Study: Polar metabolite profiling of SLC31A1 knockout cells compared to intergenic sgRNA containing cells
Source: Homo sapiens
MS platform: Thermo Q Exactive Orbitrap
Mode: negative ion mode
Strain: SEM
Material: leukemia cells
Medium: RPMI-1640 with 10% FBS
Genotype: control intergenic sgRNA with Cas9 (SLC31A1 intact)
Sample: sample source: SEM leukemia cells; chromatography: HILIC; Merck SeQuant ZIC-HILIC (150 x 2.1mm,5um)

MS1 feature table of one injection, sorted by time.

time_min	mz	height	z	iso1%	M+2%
9.85	248.077	1.1e5	-	-	-
9.85	215.052	1.0e5	-	-	-
9.85	864.284	9.9e4	-	-	-
9.87	290.052	4.9e5	-	-	-
9.87	134.049	4.6e5	-	-	-
9.87	136.994	4.3e5	-	-	-
9.87	112.040	1.8e5	-	-	-
9.87	228.051	1.8e5	-	-	-
9.87	337.042	1.7e5	-	-	-
9.87	202.003	1.2e5	-	-	-
9.87	86.025	9.1e4	-	-	-
9.89	114.019	6.2e5	-	-	-
9.89	193.014	3.9e5	-	-	-
9.89	156.030	3.7e5	-	-	-
9.89	88.040	3.4e5	-	-	-
9.89	181.014	2.6e5	-	-	-
9.89	198.063	2.5e5	-	-	-
9.89	159.030	2.1e5	-	-	-
9.89	361.078	1.9e5	-	-	-
9.89	131.054	1.6e5	-	-	-
9.89	175.038	1.6e5	-	-	-
9.89	139.040	1.5e5	-	-	-
9.89	201.052	9.4e4	-	-	-
9.89	336.074	9.0e4	-	-	-
9.89	226.048	8.9e4	-	-	-
9.91	218.067	4.4e5	-	-	-
9.91	115.040	2.2e5	-	-	-
9.93	162.041	3.1e5	-	-	-
9.93	149.024	2.6e5	-	-	-
9.93	207.051	2.5e5	-	-	-
9.93	137.024	2.0e5	-	-	-
9.93	243.051	1.5e5	-	-	-
9.93	98.025	1.4e5	-	-	-
9.93	335.079	1.1e5	-	-	-
9.93	232.046	9.9e4	-	-	-
9.93	247.093	9.5e4	-	-	-
9.93	131.083	9.0e4	-	-	-
9.93	316.068	9.0e4	-	-	-
9.93	869.193	8.9e4	-	-	-
9.94	396.970	4.7e5	-	-	-
9.94	199.025	4.2e5	-	-	-
9.94	300.049	2.1e5	-	-	-
9.94	365.073	1.5e5	-	-	-
9.96	333.046	7.3e5	-	-	-
9.96	194.046	4.0e5	-	-	-
9.96	708.106	1.2e5	-	-	-
9.96	294.179	1.1e5	-	-	-
9.98	183.030	2.2e5	-	-	-
9.98	255.015	1.8e5	-	-	-
9.98	109.029	1.6e5	-	-	-
9.98	363.057	1.4e5	-	-	-
9.98	273.061	9.7e4	-	-	-
9.98	689.128	8.8e4	-	-	-
10.00	201.040	6.6e5	-	-	-
10.00	686.125	4.0e5	1	35	-
10.00	153.990	3.1e5	-	-	-
10.00	345.047	1.1e5	-	-	-
10.00	92.047	9.0e4	-	-	-
10.02	307.065	6.1e5	1	16	-
10.02	283.067	3.4e5	-	-	-
10.02	407.083	2.9e5	-	-	-
10.02	287.041	2.1e5	-	-	-
10.02	503.084	1.3e5	-	-	-
10.02	212.056	1.0e5	-	-	-
10.02	143.035	9.5e4	-	-	-
10.04	108.003	5.0e5	-	-	-
10.04	335.062	4.0e5	-	-	-
10.04	153.946	1.6e5	-	-	-
10.04	374.052	1.3e5	-	-	-
10.04	791.945	1.1e5	-	-	-
10.04	392.092	1.0e5	-	-	-
10.06	525.036	4.8e5	1	22	-
10.06	294.993	3.7e5	-	-	-
10.06	203.020	3.5e5	-	-	-
10.06	202.036	2.4e5	-	-	-
10.06	251.024	1.9e5	-	-	-
10.06	461.074	1.7e5	-	-	-
10.06	435.078	1.3e5	-	-	-
10.06	293.997	1.1e5	-	-	-
10.06	215.056	8.9e4	-	-	-
10.08	212.020	7.0e5	-	-	-
10.08	365.053	4.9e5	-	-	-
10.08	391.033	2.8e5	-	-	-
10.08	386.979	2.5e5	-	-	-
10.08	675.073	2.0e5	-	-	-
10.08	364.057	1.3e5	-	-	-
10.08	326.961	1.3e5	-	-	-
10.08	209.009	1.1e5	-	-	-
10.08	285.025	1.0e5	-	-	-
10.10	363.034	7.9e5	1	10	-
10.10	319.031	2.8e5	-	-	-
10.10	481.039	2.0e5	-	-	-
10.10	566.980	1.9e5	-	-	-
10.10	154.047	1.7e5	-	-	-
10.10	425.003	1.6e5	-	-	-
10.10	425.094	1.6e5	-	-	-
10.10	477.069	1.1e5	-	-	-
10.10	290.945	1.1e5	-	-	-
10.10	717.066	1.0e5	-	-	-
10.10	405.028	9.7e4	-	-	-
10.12	391.088	5.5e5	-	-	-
10.12	197.909	2.8e5	-	-	-
10.12	272.041	2.1e5	-	-	-
10.12	248.983	1.7e5	-	-	-
10.12	213.002	1.7e5	-	-	-
10.12	341.009	1.6e5	-	-	-
10.12	212.963	1.2e5	-	-	-
10.12	363.073	1.0e5	-	-	-
10.12	274.057	9.8e4	-	-	-
10.12	697.054	9.2e4	-	-	-
10.14	364.069	4.3e5	-	-	-
10.14	281.030	2.3e5	-	-	-
10.14	338.090	2.0e5	-	-	-
10.14	327.036	1.6e5	-	-	-
10.14	303.044	1.3e5	-	-	-
10.14	197.958	1.2e5	-	-	-
10.14	168.030	9.9e4	-	-	-
10.16	160.025	9.8e5	-	-	-
10.16	221.030	8.8e5	1	10	-
10.16	261.061	4.8e5	1	21	-
10.16	259.057	4.0e5	-	-	-
10.16	248.077	1.6e5	-	-	-
10.16	96.009	1.3e5	-	-	-
10.16	157.051	1.3e5	-	-	-
10.18	125.024	5.7e5	-	-	-
10.18	398.019	4.5e5	1	20	-
10.18	141.019	3.3e5	-	-	-
10.18	337.106	3.3e5	-	-	-
10.18	153.990	3.2e5	-	-	-
10.18	154.002	2.8e5	-	-	-
10.18	291.083	1.9e5	-	-	-
10.18	259.009	1.8e5	-	-	-
10.18	203.056	1.1e5	-	-	-
10.19	307.031	2.2e5	-	-	-
10.19	423.078	1.7e5	-	-	-
10.19	319.040	1.7e5	-	-	-
10.19	329.052	1.6e5	-	-	-
10.19	241.035	1.3e5	-	-	-
10.19	94.977	9.0e4	-	-	-
10.19	111.045	9.0e4	-	-	-
10.21	194.906	4.2e5	-	-	-
10.21	268.030	1.7e5	-	-	-
10.21	359.062	1.5e5	-	-	-
10.21	393.067	1.4e5	-	-	-
10.21	230.067	1.2e5	-	-	-
10.21	232.046	9.2e4	-	-	-
10.21	178.036	9.2e4	-	-	-
10.23	133.014	9.1e5	-	-	-
10.23	197.996	7.3e5	-	-	-
10.23	197.979	6.9e5	-	-	-
10.23	256.046	4.7e5	-	-	-
10.23	189.040	3.5e5	-	-	-
10.23	197.911	3.5e5	-	-	-
10.23	232.925	1.5e5	-	-	-
10.23	84.009	1.2e5	-	-	-
10.25	87.009	1.3e6	-	-	-
10.25	346.008	3.4e5	-	-	-
10.25	205.035	3.1e5	-	-	-
10.25	790.942	2.9e5	-	-	-
10.25	227.020	1.8e5	-	-	-
10.25	297.025	1.5e5	-	-	-
10.25	93.034	1.5e5	-	-	-
10.25	345.011	1.0e5	-	-	-
10.25	96.004	1.0e5	-	-	-
10.25	351.102	1.0e5	-	-	-
10.25	201.004	8.8e4	-	-	-
10.27	197.977	7.3e5	-	-	-
10.27	214.985	2.0e5	-	-	-
10.27	394.938	1.7e5	-	-	-
10.27	219.968	1.6e5	-	-	-
10.29	302.534	3.4e5	-	-	-
10.29	193.035	2.5e5	-	-	-
10.29	303.036	2.4e5	-	-	-
10.29	88.988	2.1e5	-	-	-
10.29	186.038	2.1e5	-	-	-
10.29	258.921	1.5e5	-	-	-
10.29	320.079	1.4e5	-	-	-
10.29	225.040	1.3e5	-	-	-
10.29	276.044	1.2e5	-	-	-
10.31	89.024	1.4e6	1	3	-
10.31	219.051	1.3e6	1	9	-
10.31	198.060	3.8e5	-	-	-
10.31	288.917	3.0e5	-	-	-
10.31	251.004	2.0e5	-	-	-
10.31	755.080	2.0e5	-	-	-
10.31	328.981	1.4e5	-	-	-
10.31	147.024	1.2e5	-	-	-
10.31	321.064	1.1e5	-	-	-
10.31	103.040	1.0e5	-	-	-
10.33	148.033	8.1e5	-	-	-
10.33	628.059	4.0e5	-	-	-
10.33	155.035	2.8e5	-	-	-
10.33	177.040	2.6e5	-	-	-
10.33	382.080	1.4e5	-	-	-
10.33	411.078	1.2e5	-	-	-
10.33	389.985	1.1e5	-	-	-
10.33	401.073	1.0e5	-	-	-
10.33	127.040	9.5e4	-	-	-
10.35	108.003	4.5e5	-	-	-
10.35	228.051	2.4e5	-	-	-
10.35	613.142	2.1e5	-	-	-
10.35	185.046	1.6e5	-	-	-
10.35	339.057	1.1e5	-	-	-
10.35	147.036	9.0e4	-	-	-
10.35	284.974	8.8e4	-	-	-
10.37	76.970	1.1e6	-	-	-
10.37	390.981	3.7e5	-	-	-
10.37	202.072	3.2e5	-	-	-
10.37	310.057	3.0e5	-	-	-
10.37	279.036	2.6e5	-	-	-
10.37	347.043	2.3e5	-	-	-
10.37	173.046	1.9e5	-	-	-
10.37	73.029	1.8e5	-	-	-
10.37	364.057	1.3e5	-	-	-
10.39	167.989	2.6e5	-	-	-
10.39	189.004	1.4e5	-	-	-
10.39	243.014	1.1e5	-	-	-
10.39	361.018	1.0e5	-	-	-
10.41	460.900	8.1e5	-	-	-
10.41	365.053	4.5e5	-	-	-
10.41	586.993	3.4e5	1	22	-
10.41	207.051	2.8e5	-	-	-
10.41	195.030	1.9e5	-	-	-
10.41	468.959	1.7e5	-	-	-
10.41	442.962	1.5e5	-	-	-
10.41	368.008	1.1e5	-	-	-
10.43	99.009	9.1e5	-	-	-
10.43	218.031	5.4e5	1	16	-
10.43	127.999	3.0e5	-	-	-
10.43	411.047	1.4e5	-	-	-
10.43	346.024	1.3e5	-	-	-
10.43	244.046	1.2e5	-	-	-
10.43	371.975	1.1e5	-	-	-
10.43	443.013	1.1e5	-	-	-
10.43	353.053	9.1e4	-	-	-
10.45	231.051	1.0e6	1	11	-
10.45	157.014	8.6e5	-	-	-
10.45	149.024	3.9e5	-	-	-
10.45	372.971	3.8e5	-	-	-
10.45	258.062	2.4e5	-	-	-
10.45	130.998	2.2e5	-	-	-
10.45	487.020	1.5e5	-	-	-
10.45	406.009	1.3e5	-	-	-
10.45	294.055	1.1e5	-	-	-
10.46	419.068	1.3e6	1	15	-
10.46	71.014	3.3e5	-	-	-
10.46	294.993	3.2e5	-	-	-
10.46	152.981	3.1e5	-	-	-
10.46	423.039	2.5e5	-	-	-
10.46	363.038	2.3e5	-	-	-
10.46	425.003	1.7e5	-	-	-
10.46	228.944	1.6e5	-	-	-
10.46	185.112	1.4e5	-	-	-
10.46	251.017	1.0e5	-	-	-
10.46	212.002	9.3e4	-	-	-
10.48	85.029	1.1e6	-	-	-
10.48	408.047	9.7e5	-	-	-
10.48	390.036	5.4e5	-	-	-
10.48	83.014	4.7e5	-	-	-
10.48	175.025	3.1e5	-	-	-
10.48	341.073	2.9e5	-	-	-
10.48	343.029	2.0e5	-	-	-
10.48	441.050	1.8e5	-	-	-
10.48	450.948	1.6e5	-	-	-
10.48	361.039	1.4e5	-	-	-
10.48	217.016	1.3e5	-	-	-
10.48	313.004	1.1e5	-	-	-
10.48	505.030	1.0e5	-	-	-
10.48	371.047	9.5e4	-	-	-
10.50	105.019	1.3e6	-	-	-
10.50	245.030	1.2e6	1	9	-
10.50	293.051	8.8e5	-	-	-
10.50	426.057	4.2e5	-	-	-
10.50	311.062	2.7e5	-	-	-
10.50	149.034	1.7e5	-	-	-
10.50	405.029	1.7e5	-	-	-
10.50	158.018	9.4e4	-	-	-
10.50	502.979	9.4e4	-	-	-
10.52	397.043	1.3e5	-	-	-
10.52	435.059	1.1e5	-	-	-
10.54	173.009	5.3e5	-	-	-
10.54	265.056	3.0e5	-	-	-
10.54	315.035	9.3e4	-	-	-
10.56	406.031	1.2e6	-	-	-
10.56	381.048	4.5e5	-	-	-
10.56	247.031	1.8e5	-	-	-
10.56	112.012	1.7e5	-	-	-
10.56	380.052	1.2e5	-	-	-
10.58	424.041	1.1e6	-	-	-
10.58	399.042	6.3e5	1	19	-
10.58	440.998	4.4e5	1	14	22
10.58	421.024	3.1e5	-	-	-
10.58	149.028	2.8e5	-	-	-
10.58	189.021	2.6e5	-	-	-
10.58	266.998	2.1e5	-	-	-
10.58	518.974	1.6e5	-	-	-
10.58	381.005	1.4e5	-	-	-
10.58	139.004	1.2e5	-	-	-
10.58	163.031	1.2e5	-	-	-
10.58	378.036	1.1e5	-	-	-
10.60	118.998	2.0e5	-	-	-
10.60	118.051	1.9e5	-	-	-
10.60	439.034	1.1e5	-	-	-
10.60	244.970	1.0e5	-	-	-
10.60	466.943	8.9e4	-	-	-
10.62	437.019	7.9e5	1	13	-
10.62	459.000	4.3e5	1	19	-
10.62	417.052	3.9e5	-	-	-
10.62	456.992	2.4e5	-	-	-
10.62	438.982	2.2e5	-	-	-
10.62	281.051	2.2e5	-	-	-
10.62	116.983	1.8e5	-	-	-
10.62	306.940	1.8e5	-	-	-
10.62	419.046	1.8e5	-	-	-
10.62	204.999	1.0e5	-	-	-
10.64	228.996	7.8e5	-	-	-
10.64	379.033	4.4e5	1	15	-
10.64	388.966	2.9e5	-	-	-
10.64	113.024	2.5e5	-	-	-
10.64	480.982	2.0e5	-	-	-
10.64	233.011	1.4e5	-	-	-
10.64	170.997	1.2e5	-	-	-
10.64	452.992	1.0e5	-	-	-
10.64	458.987	1.0e5	-	-	-
10.64	534.969	9.8e4	-	-	-
10.66	310.988	3.4e5	-	-	-
10.66	153.991	3.2e5	-	-	-
10.66	163.018	1.3e5	-	-	-
10.68	242.031	9.9e5	1	10	-
10.68	602.987	5.4e5	1	26	-
10.68	108.004	3.9e5	-	-	-
10.68	244.939	2.9e5	-	-	-
10.68	461.903	1.6e5	-	-	-
10.68	223.046	1.5e5	-	-	-
10.68	142.998	9.1e4	-	-	-
10.70	453.993	6.1e5	1	17	-
10.70	171.030	2.7e5	-	-	-
10.70	262.057	1.4e5	-	-	-
10.72	459.905	2.9e5	-	-	-
10.72	154.014	2.6e5	-	-	-
10.72	154.005	1.4e5	-	-	-
10.72	227.020	1.2e5	-	-	-
10.72	261.109	8.8e4	-	-	-
10.74	247.046	1.3e6	1	9	-
10.74	133.014	6.7e5	-	-	-
10.74	205.035	5.1e5	1	11	-
10.74	154.981	2.7e5	-	-	-
10.74	194.906	2.6e5	-	-	-
10.74	172.025	1.5e5	-	-	-
10.74	428.029	1.5e5	-	-	-
10.74	641.946	1.3e5	-	-	-
10.74	295.067	1.1e5	-	-	-
10.74	391.088	1.0e5	-	-	-
10.74	791.945	9.5e4	-	-	-
10.75	106.022	9.4e5	-	-	-
10.75	286.919	7.6e5	-	-	-
10.75	369.031	4.2e5	-	-	-
10.75	407.008	1.9e5	-	-	-
10.75	387.042	1.6e5	-	-	-
10.75	105.014	1.5e5	-	-	-
10.75	86.025	1.0e5	-	-	-
10.77	187.025	4.0e5	-	-	-
10.77	126.020	1.5e5	-	-	-
10.77	182.046	1.3e5	-	-	-
10.77	337.041	1.1e5	-	-	-
10.77	194.997	1.0e5	-	-	-
10.77	126.986	9.7e4	-	-	-
10.77	78.959	9.6e4	-	-	-
10.79	376.021	5.0e5	-	-	-
10.79	572.977	4.7e5	1	29	-
10.79	423.982	2.9e5	-	-	-
10.79	153.991	2.7e5	-	-	-
10.79	436.933	1.7e5	-	-	-
10.79	259.022	1.5e5	-	-	-
10.79	418.043	1.1e5	-	-	-
10.79	437.037	1.0e5	-	-	-
10.79	142.014	9.7e4	-	-	-
10.81	175.025	5.1e5	-	-	-
10.81	333.059	4.8e5	-	-	-
10.81	276.929	4.3e5	-	-	-
10.81	251.041	4.2e5	-	-	-
10.81	407.083	2.7e5	-	-	-
10.81	279.981	1.9e5	-	-	-
10.81	127.001	1.5e5	-	-	-
10.81	409.099	1.1e5	-	-	-
10.83	394.031	5.3e5	-	-	-
10.83	398.979	4.0e5	1	17	-
10.83	153.946	1.8e5	-	-	-
10.83	131.035	1.6e5	-	-	-
10.83	316.937	1.5e5	-	-	-
10.85	376.998	9.4e5	1	13	-
10.85	280.978	7.1e5	-	-	-
10.85	88.988	3.6e5	-	-	-
10.85	363.020	2.4e5	-	-	-
10.85	403.033	2.0e5	-	-	-
10.85	362.816	1.7e5	-	-	-
10.85	376.985	1.5e5	-	-	-
10.85	133.008	1.4e5	-	-	-
10.85	101.003	8.8e4	-	-	-
10.87	218.035	4.2e5	-	-	-
